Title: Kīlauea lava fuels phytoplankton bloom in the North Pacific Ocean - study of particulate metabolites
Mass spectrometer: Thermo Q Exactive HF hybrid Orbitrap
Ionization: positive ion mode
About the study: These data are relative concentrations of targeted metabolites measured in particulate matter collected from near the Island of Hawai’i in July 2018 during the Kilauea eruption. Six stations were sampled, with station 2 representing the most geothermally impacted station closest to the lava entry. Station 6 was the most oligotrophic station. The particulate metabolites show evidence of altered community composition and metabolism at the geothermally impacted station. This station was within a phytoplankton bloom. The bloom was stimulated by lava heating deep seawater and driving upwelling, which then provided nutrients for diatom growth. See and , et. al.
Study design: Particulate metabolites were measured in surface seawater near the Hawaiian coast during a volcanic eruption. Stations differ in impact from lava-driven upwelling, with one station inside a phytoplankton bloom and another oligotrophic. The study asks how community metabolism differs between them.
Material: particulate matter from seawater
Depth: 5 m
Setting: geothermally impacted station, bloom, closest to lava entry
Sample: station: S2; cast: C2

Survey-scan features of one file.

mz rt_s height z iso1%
147.9773 258 1.1e6 1 7
158.0029 261 9.6e5 - -
567.3744 267 4.6e6 1 29
158.0029 267 9.9e5 - -
199.9880 268 1.1e6 - -
520.3333 270 2.0e6 1 25
199.9880 270 1.1e6 - -
199.9880 281 1.1e6 1 6
564.3596 287 1.2e6 1 27
597.4213 293 1.3e6 1 32
182.1083 297 1.0e6 1 5
181.1019 297 5.9e6 1 11
134.0903 297 1.5e6 1 9
135.0966 298 1.1e6 1 14
143.0396 339 2.3e6 - -
355.7626 367 9.5e5 2 38
412.3046 384 9.6e5 2 43
200.1466 388 1.3e6 - -
199.9880 391 1.0e6 - -
154.9902 395 4.8e6 - -
373.1794 402 2.1e6 1 18
426.2700 406 1.0e6 1 19
470.2965 414 1.1e6 1 23
514.3226 422 1.4e6 1 23
167.0128 427 8.8e6 - -
558.3489 428 1.1e6 1 27
212.1646 434 1.2e6 1 12
164.0669 438 1.1e6 - -
97.9918 450 3.7e6 - -
246.2429 451 2.3e6 - -
255.1591 476 1.1e6 1 14
145.0352 477 2.2e6 - -
123.0405 477 1.1e6 1 2
226.1801 478 6.4e6 1 13
244.1908 478 5.3e6 1 14
102.5359 483 2.1e6 - -
331.2480 492 1.1e6 1 19
123.0405 493 1.1e6 - -
182.1360 498 1.2e6 - -
331.2480 521 9.6e5 1 19
